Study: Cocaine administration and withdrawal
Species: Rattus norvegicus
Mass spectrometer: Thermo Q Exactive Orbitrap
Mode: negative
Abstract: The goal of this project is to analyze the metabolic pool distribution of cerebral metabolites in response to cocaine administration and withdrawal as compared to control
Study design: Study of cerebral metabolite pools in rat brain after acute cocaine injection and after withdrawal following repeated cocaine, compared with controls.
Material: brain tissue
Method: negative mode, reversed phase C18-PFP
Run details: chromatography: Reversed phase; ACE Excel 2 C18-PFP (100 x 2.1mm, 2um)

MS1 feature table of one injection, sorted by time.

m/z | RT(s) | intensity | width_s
548.0 | 323 | 1.5e6 | 1
479.4 | 323 | 2.1e5 | 1
329.3 | 323 | 9.3e7 | 2
658.9 | 323 | 1.3e7 | 2
483.3 | 323 | 3.3e6 | 2
661.0 | 323 | 1.5e6 | 2
535.0 | 323 | 1.4e6 | 2
374.9 | 323 | 5.8e5 | 2
365.2 | 323 | 7.0e4 | 5
584.8 | 324 | 4.8e6 | 1
341.4 | 324 | 2.4e5 | 3
635.1 | 324 | 6.8e5 | 5
522.3 | 325 | 8.8e6 | 2
353.2 | 325 | 7.3e4 | 3
572.9 | 325 | 6.3e4 | 5
255.3 | 325 | 1.2e8 | 2
510.9 | 325 | 6.0e7 | 2
560.8 | 325 | 1.9e7 | 2
597.3 | 325 | 1.5e7 | 2
610.8 | 325 | 7.1e6 | 2
559.8 | 325 | 2.5e6 | 2
301.0 | 325 | 1.6e6 | 2
351.0 | 325 | 7.3e5 | 2
637.0 | 325 | 2.5e5 | 2
305.3 | 325 | 5.0e7 | 2
509.5 | 325 | 5.2e6 | 2
317.2 | 325 | 2.6e5 | 2
435.4 | 325 | 2.4e5 | 2
472.3 | 325 | 1.0e5 | 3
538.0 | 326 | 4.5e6 | 1
293.3 | 326 | 1.2e6 | 2
586.8 | 326 | 4.4e6 | 1
267.3 | 326 | 7.8e5 | 2
549.0 | 326 | 5.5e5 | 2
325.5 | 326 | 9.9e4 | 4
473.4 | 327 | 1.8e6 | 2
627.1 | 327 | 2.0e5 | 3
585.5 | 327 | 1.3e6 | 3
889.4 | 327 | 1.5e5 | 4
903.3 | 327 | 1.0e5 | 3
